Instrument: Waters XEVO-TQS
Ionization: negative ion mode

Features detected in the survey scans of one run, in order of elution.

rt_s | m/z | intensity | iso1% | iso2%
570 | 95.192 | 2.8e6 | - | -
570 | 95.000 | 2.8e6 | - | -
570 | 172.724 | 2.7e6 | - | -
570 | 172.916 | 2.3e6 | - | -
570 | 174.709 | 2.0e6 | - | -
570 | 255.182 | 9.7e5 | - | -
570 | 164.978 | 9.6e5 | - | -
570 | 94.424 | 6.9e5 | - | -
570 | 209.152 | 6.1e5 | - | -
573 | 94.936 | 2.5e6 | - | -
573 | 195.004 | 1.9e6 | - | -
573 | 283.158 | 1.2e6 | - | -
573 | 304.924 | 8.7e5 | - | -
573 | 233.160 | 7.3e5 | - | -
573 | 174.453 | 6.4e5 | - | -
576 | 173.108 | 2.6e6 | - | -
576 | 172.980 | 2.4e6 | - | -
576 | 157.167 | 1.7e6 | - | -
576 | 166.706 | 1.0e6 | - | -
576 | 198.909 | 8.0e5 | - | -
576 | 197.244 | 7.9e5 | - | -
576 | 209.024 | 6.3e5 | - | -
576 | 174.517 | 5.3e5 | - | -
576 | 208.448 | 4.0e5 | - | -
578 | 172.660 | 2.4e6 | - | -
578 | 140.585 | 8.0e5 | - | -
578 | 154.478 | 6.2e5 | - | -
578 | 166.450 | 6.1e5 | - | -
578 | 174.069 | 5.9e5 | - | -
581 | 155.118 | 1.2e6 | - | -
581 | 61.835 | 1.1e6 | - | -
581 | 119.073 | 8.7e5 | - | -
581 | 96.025 | 5.1e5 | - | -
581 | 168.819 | 4.9e5 | - | -
581 | 337.188 | 4.8e5 | - | -
581 | 174.645 | 3.4e5 | - | -
581 | 220.484 | 3.4e5 | - | -
583 | 95.000 | 3.2e6 | - | -
583 | 94.808 | 2.4e6 | - | -
583 | 141.033 | 1.8e6 | - | -
583 | 190.714 | 7.7e5 | - | -
583 | 282.902 | 4.0e5 | - | -
586 | 94.616 | 2.4e6 | - | -
586 | 194.812 | 1.9e6 | - | -
586 | 195.068 | 1.4e6 | - | -
586 | 216.835 | 1.2e6 | - | -
586 | 232.967 | 1.0e6 | - | -
586 | 195.132 | 9.3e5 | - | -
586 | 216.450 | 8.7e5 | - | -
586 | 156.911 | 7.2e5 | - | -
586 | 116.448 | 6.6e5 | - | -
586 | 196.476 | 3.7e5 | - | -
589 | 164.914 | 9.6e5 | - | -
589 | 336.676 | 9.3e5 | - | -
589 | 208.704 | 8.8e5 | - | -
589 | 136.936 | 6.2e5 | - | -
589 | 178.678 | 6.1e5 | - | -
589 | 227.206 | 6.1e5 | - | -
589 | 165.042 | 5.5e5 | - | -
589 | 273.875 | 5.3e5 | - | -
591 | 172.724 | 3.4e6 | - | -
591 | 172.532 | 3.3e6 | - | -
591 | 166.514 | 1.3e6 | - | -
591 | 114.720 | 1.1e6 | - | -
591 | 166.386 | 9.8e5 | - | -
591 | 208.576 | 8.0e5 | - | -
591 | 196.604 | 6.8e5 | - | -
591 | 221.188 | 5.2e5 | - | -
594 | 194.876 | 1.9e6 | - | -
594 | 117.345 | 1.3e6 | - | -
594 | 208.896 | 8.1e5 | - | -
594 | 237.001 | 6.7e5 | - | -
594 | 118.817 | 6.1e5 | - | -
594 | 194.491 | 5.0e5 | - | -
594 | 209.088 | 4.2e5 | - | -
594 | 304.668 | 3.7e5 | - | -
594 | 201.022 | 3.3e5 | - | -
597 | 116.512 | 2.1e6 | - | -
597 | 118.945 | 1.4e6 | - | -
597 | 337.060 | 9.2e5 | - | -
597 | 266.961 | 6.6e5 | - | -
597 | 73.232 | 4.2e5 | - | -
599 | 175.093 | 8.7e5 | - | -
599 | 220.548 | 5.0e5 | - | -
602 | 94.552 | 1.9e6 | - | -
602 | 95.064 | 1.8e6 | - | -
602 | 167.154 | 1.6e6 | - | -
602 | 166.770 | 1.5e6 | - | -
602 | 166.898 | 1.4e6 | - | -
602 | 167.282 | 1.1e6 | - | -
602 | 208.832 | 1.0e6 | - | -
602 | 232.839 | 9.7e5 | - | -
602 | 199.229 | 5.9e5 | - | -
605 | 173.044 | 3.0e6 | - | -
605 | 172.852 | 2.8e6 | - | -
605 | 217.091 | 1.6e6 | - | -
605 | 175.221 | 7.4e5 | - | -
605 | 175.285 | 6.3e5 | - | -
605 | 258.639 | 5.3e5 | - | -
605 | 118.881 | 5.3e5 | - | -
607 | 96.217 | 9.4e5 | - | -
607 | 220.996 | 9.0e5 | - | -
607 | 173.364 | 7.1e5 | - | -
607 | 336.292 | 5.5e5 | - | -
607 | 173.749 | 4.9e5 | - | -
607 | 199.165 | 4.2e5 | - | -
610 | 166.962 | 1.2e6 | - | -
610 | 217.347 | 8.8e5 | - | -
610 | 190.906 | 7.6e5 | - | -
610 | 157.039 | 6.7e5 | - | -
610 | 62.027 | 6.0e5 | - | -
610 | 139.177 | 5.6e5 | - | -
612 | 116.769 | 2.2e6 | - | -
612 | 232.711 | 1.5e6 | - | -
612 | 155.054 | 1.4e6 | - | -
612 | 154.926 | 1.3e6 | - | -
612 | 154.606 | 1.3e6 | - | -
612 | 119.009 | 9.2e5 | - | -
612 | 173.877 | 5.8e5 | - | -
612 | 106.077 | 4.9e5 | - | -
612 | 154.414 | 4.6e5 | - | -
615 | 94.744 | 1.9e6 | - | -
615 | 141.161 | 1.7e6 | - | -
615 | 233.031 | 1.4e6 | - | -
615 | 217.219 | 1.1e6 | - | -
615 | 255.438 | 1.1e6 | - | -
615 | 154.862 | 1.1e6 | - | -
615 | 169.203 | 8.4e5 | - | -
615 | 168.947 | 7.0e5 | - | -
615 | 245.067 | 5.1e5 | - | -
615 | 178.870 | 4.4e5 | - | -
618 | 94.936 | 2.6e6 | - | -
618 | 117.025 | 2.3e6 | - | -
618 | 173.172 | 2.2e6 | - | -
618 | 117.281 | 1.9e6 | - | -
618 | 336.932 | 1.5e6 | - | -
618 | 195.068 | 1.4e6 | - | -
618 | 255.118 | 1.1e6 | - | -
618 | 216.514 | 8.7e5 | - | -
618 | 154.478 | 8.2e5 | - | -
618 | 197.116 | 8.1e5 | - | -
618 | 190.714 | 5.6e5 | - | -
620 | 155.951 | 7.9e5 | - | -
620 | 62.219 | 7.4e5 | - | -
623 | 141.097 | 1.4e6 | - | -
623 | 195.132 | 1.3e6 | - | -
623 | 196.796 | 1.3e6 | - | -
623 | 336.484 | 1.1e6 | - | -
623 | 194.619 | 1.0e6 | - | -
623 | 194.555 | 9.7e5 | - | -
623 | 216.642 | 9.4e5 | - | -
623 | 292.825 | 9.1e5 | - | -
623 | 197.244 | 8.1e5 | - | -
623 | 273.875 | 7.8e5 | - | -
623 | 169.843 | 6.2e5 | - | -
623 | 158.447 | 3.4e5 | - | -
626 | 172.724 | 2.6e6 | - | -
626 | 195.196 | 1.5e6 | - | -
626 | 233.224 | 8.9e5 | - | -
626 | 386.800 | 8.8e5 | - | -
626 | 191.098 | 7.9e5 | - | -
626 | 119.265 | 7.1e5 | - | -
626 | 178.678 | 6.3e5 | - | -
626 | 167.346 | 6.1e5 | - | -
628 | 217.027 | 1.5e6 | - | -
628 | 232.903 | 1.4e6 | - | -
628 | 216.899 | 1.3e6 | - | -
628 | 175.029 | 7.5e5 | - | -
628 | 194.427 | 7.4e5 | - | -
628 | 163.761 | 4.6e5 | - | -
631 | 140.969 | 1.8e6 | - | -
631 | 140.841 | 1.7e6 | - | -
631 | 154.798 | 1.4e6 | - | -
631 | 184.760 | 9.1e5 | - | -
631 | 136.040 | 8.3e5 | - | -
631 | 304.796 | 7.8e5 | - | -
631 | 61.771 | 5.6e5 | - | -
634 | 211.073 | 7.5e5 | - | -
634 | 190.586 | 6.2e5 | - | -
634 | 61.835 | 6.0e5 | - | -
634 | 178.742 | 5.3e5 | - | -
634 | 267.154 | 5.2e5 | - | -
636 | 173.108 | 2.6e6 | - | -
636 | 119.073 | 1.2e6 | - | -
636 | 117.345 | 1.2e6 | - | -
636 | 208.832 | 1.1e6 | - | -
636 | 267.218 | 4.8e5 | - | -
639 | 172.788 | 3.3e6 | - | -
639 | 172.916 | 2.5e6 | - | -
639 | 116.512 | 1.3e6 | - | -
639 | 190.970 | 1.1e6 | - | -
639 | 232.839 | 9.4e5 | - | -
639 | 123.107 | 9.3e5 | - | -
639 | 209.024 | 9.3e5 | - | -
639 | 82.772 | 6.5e5 | - | -
639 | 254.926 | 6.3e5 | - | -
639 | 270.995 | 6.1e5 | - | -
639 | 61.963 | 5.3e5 | - | -
639 | 174.645 | 4.7e5 | - | -
641 | 194.748 | 2.4e6 | - | -
641 | 172.468 | 2.3e6 | - | -
641 | 154.670 | 1.5e6 | - | -
641 | 141.033 | 1.5e6 | - | -
641 | 166.514 | 1.2e6 | - | -
641 | 336.868 | 1.1e6 | - | -
641 | 165.106 | 9.4e5 | - | -
641 | 197.180 | 9.1e5 | - | -
641 | 176.950 | 8.3e5 | - | -
641 | 118.753 | 7.8e5 | - | -
641 | 61.899 | 6.9e5 | - | -
644 | 154.542 | 1.8e6 | - | -
644 | 195.004 | 1.6e6 | - | -
644 | 118.881 | 1.2e6 | - | -
644 | 72.848 | 1.1e6 | - | -
644 | 196.860 | 1.0e6 | - | -
644 | 220.740 | 6.6e5 | - | -
644 | 196.604 | 5.8e5 | - | -
644 | 156.719 | 5.6e5 | - | -
644 | 221.252 | 3.7e5 | - | -
647 | 196.988 | 1.5e6 | - | -
647 | 166.578 | 1.4e6 | - | -
647 | 336.932 | 1.4e6 | - | -
647 | 232.583 | 9.1e5 | - | -
647 | 361.002 | 6.3e5 | - | -
649 | 216.963 | 1.7e6 | - | -
649 | 194.876 | 9.6e5 | - | -
649 | 178.998 | 7.8e5 | - | -
649 | 174.581 | 7.7e5 | - | -
649 | 148.716 | 7.4e5 | - | -
652 | 117.089 | 2.5e6 | - | -
652 | 116.384 | 1.3e6 | - | -
652 | 305.052 | 6.8e5 | - | -
652 | 196.924 | 6.6e5 | - | -
652 | 122.082 | 6.5e5 | - | -
652 | 222.916 | 6.0e5 | - | -
652 | 118.689 | 5.6e5 | - | -
655 | 232.967 | 1.2e6 | - | -
655 | 166.642 | 1.1e6 | - | -
655 | 336.548 | 1.1e6 | - | -
655 | 216.514 | 1.0e6 | - | -
655 | 155.951 | 9.4e5 | - | -
655 | 336.292 | 9.3e5 | - | -
655 | 173.749 | 5.0e5 | - | -
655 | 292.633 | 4.3e5 | - | -
657 | 95.192 | 2.1e6 | - | -
657 | 197.052 | 7.5e5 | - | -
657 | 173.813 | 7.3e5 | - | -
657 | 220.676 | 6.2e5 | - | -
657 | 97.113 | 5.6e5 | - | -
660 | 167.218 | 1.7e6 | - | -
660 | 209.216 | 1.1e6 | - | -
660 | 72.912 | 9.4e5 | - | -
660 | 156.847 | 9.1e5 | - | -
660 | 191.162 | 9.0e5 | - | -
660 | 216.707 | 8.9e5 | - | -
660 | 148.652 | 7.0e5 | - | -
660 | 96.985 | 4.2e5 | - | -
662 | 172.980 | 3.7e6 | - | -
662 | 172.724 | 2.8e6 | - | -
662 | 173.236 | 2.0e6 | - | -
662 | 258.831 | 1.5e6 | - | -
662 | 336.740 | 1.3e6 | - | -
662 | 166.834 | 1.3e6 | - | -
662 | 208.960 | 1.2e6 | - | -
662 | 194.427 | 1.1e6 | - | -
662 | 196.796 | 8.6e5 | - | -
662 | 124.900 | 7.9e5 | - | -
662 | 196.732 | 7.7e5 | - | -
662 | 132.902 | 6.0e5 | - | -
662 | 209.088 | 5.8e5 | - | -
662 | 167.346 | 5.1e5 | - | -
665 | 166.770 | 1.5e6 | - | -
665 | 221.060 | 1.0e6 | - | -
665 | 336.676 | 6.6e5 | - | -
668 | 141.033 | 1.6e6 | - | -
668 | 174.965 | 1.3e6 | - | -
668 | 119.201 | 1.3e6 | - | -
668 | 156.911 | 1.2e6 | - | -
668 | 174.837 | 1.2e6 | - | -
668 | 175.221 | 1.0e6 | - | -
668 | 174.901 | 8.3e5 | - | -
668 | 386.864 | 3.9e5 | - | -
670 | 94.552 | 1.8e6 | - | -
670 | 133.158 | 1.2e6 | - | -
670 | 149.164 | 8.2e5 | - | -
670 | 140.521 | 7.1e5 | - | -
670 | 220.868 | 5.9e5 | - | -
670 | 336.804 | 4.5e5 | - | -
673 | 116.897 | 3.3e6 | - | -
673 | 117.025 | 2.5e6 | - | -
673 | 116.833 | 2.4e6 | - | -
673 | 172.468 | 1.8e6 | - | -
673 | 154.990 | 1.5e6 | - | -
673 | 201.086 | 7.9e5 | - | -
673 | 217.347 | 5.8e5 | - | -
673 | 168.179 | 3.5e5 | - | -
676 | 172.532 | 2.3e6 | - | -
676 | 232.519 | 9.7e5 | - | -
676 | 175.157 | 9.6e5 | - | -
676 | 209.024 | 6.4e5 | - | -
676 | 387.056 | 5.9e5 | - | -
676 | 282.902 | 5.4e5 | - | -
676 | 191.354 | 5.1e5 | - | -
676 | 246.668 | 5.1e5 | - | -
676 | 82.900 | 4.9e5 | - | -
678 | 194.812 | 1.6e6 | - | -
678 | 117.281 | 1.3e6 | - | -
678 | 141.289 | 1.1e6 | - | -
678 | 159.728 | 6.1e5 | - | -
681 | 94.808 | 2.5e6 | - | -
681 | 141.161 | 1.5e6 | - | -
681 | 166.962 | 1.5e6 | - | -
681 | 195.132 | 1.2e6 | - | -
681 | 157.103 | 9.7e5 | - | -
681 | 196.604 | 5.0e5 | - | -
681 | 386.800 | 4.7e5 | - | -
681 | 83.284 | 4.5e5 | - | -
681 | 151.213 | 3.6e5 | - | -
684 | 118.945 | 1.0e6 | - | -
684 | 304.796 | 9.4e5 | - | -
684 | 197.244 | 8.8e5 | - | -
684 | 136.808 | 6.0e5 | - | -
686 | 194.940 | 1.8e6 | - | -
686 | 195.004 | 1.5e6 | - | -
686 | 194.491 | 1.3e6 | - | -
686 | 174.773 | 1.2e6 | - | -
689 | 194.876 | 1.9e6 | - | -
689 | 197.116 | 1.3e6 | - | -
689 | 119.009 | 1.2e6 | - | -
689 | 96.921 | 9.7e5 | - | -
689 | 157.039 | 7.7e5 | - | -
689 | 294.809 | 5.2e5 | - | -
689 | 221.124 | 3.7e5 | - | -
691 | 117.153 | 3.1e6 | - | -
691 | 200.894 | 1.7e6 | - | -
691 | 95.320 | 1.3e6 | - | -
691 | 305.052 | 9.3e5 | - | -
691 | 119.073 | 8.7e5 | - | -
691 | 119.137 | 7.8e5 | - | -
691 | 119.265 | 7.7e5 | - | -
691 | 164.593 | 6.8e5 | - | -
691 | 62.027 | 6.6e5 | - | -
691 | 173.364 | 6.3e5 | - | -
691 | 190.906 | 6.0e5 | - | -
694 | 258.639 | 9.8e5 | - | -
694 | 97.241 | 6.1e5 | - | -
694 | 137.064 | 5.8e5 | - | -
697 | 155.118 | 1.6e6 | - | -
697 | 166.898 | 1.3e6 | - | -
697 | 83.092 | 1.1e6 | - | -
697 | 94.424 | 8.2e5 | - | -
697 | 336.740 | 5.2e5 | - | -
699 | 94.936 | 2.4e6 | - | -
699 | 141.097 | 1.7e6 | - | -
699 | 194.684 | 1.1e6 | - | -
699 | 196.860 | 1.0e6 | - | -
699 | 168.051 | 8.1e5 | - | -
699 | 98.586 | 7.1e5 | - | -
699 | 292.633 | 5.7e5 | - | -
699 | 208.576 | 3.0e5 | - | -
702 | 166.962 | 1.6e6 | - | -
702 | 258.703 | 1.5e6 | - | -
702 | 166.834 | 1.5e6 | - | -
702 | 141.225 | 1.2e6 | - | -
702 | 175.093 | 1.2e6 | - | -
702 | 196.924 | 8.1e5 | - | -
702 | 191.034 | 6.7e5 | - | -
702 | 200.701 | 5.9e5 | - | -
702 | 117.857 | 5.6e5 | - | -
702 | 256.718 | 4.7e5 | - | -
705 | 116.769 | 2.3e6 | - | -
705 | 172.660 | 2.3e6 | - | -
705 | 58.506 | 2.1e6 | - | -
705 | 232.839 | 1.4e6 | - | -
705 | 140.777 | 1.3e6 | - | -
705 | 154.862 | 1.2e6 | - | -
705 | 197.052 | 8.0e5 | - | -
705 | 176.694 | 6.4e5 | - | -
705 | 173.621 | 4.3e5 | - | -
707 | 116.897 | 2.9e6 | - | -
707 | 172.596 | 2.5e6 | - | -
707 | 140.969 | 1.8e6 | - | -
707 | 169.075 | 1.1e6 | - | -
707 | 161.136 | 6.5e5 | - | -
710 | 217.091 | 1.5e6 | - | -
710 | 217.027 | 1.4e6 | - | -
710 | 175.029 | 1.2e6 | - | -
710 | 196.988 | 1.1e6 | - | -
710 | 196.668 | 1.1e6 | - | -
713 | 166.642 | 2.1e6 | - | -
713 | 164.914 | 1.1e6 | - | -
713 | 255.246 | 9.5e5 | - | -
713 | 165.106 | 8.1e5 | - | -
713 | 164.850 | 7.2e5 | - | -
713 | 232.519 | 6.6e5 | - | -
713 | 190.778 | 4.8e5 | - | -
715 | 172.852 | 4.0e6 | - | -
715 | 120.738 | 9.8e5 | - | -
715 | 165.042 | 8.8e5 | - | -
715 | 220.740 | 4.5e5 | - | -
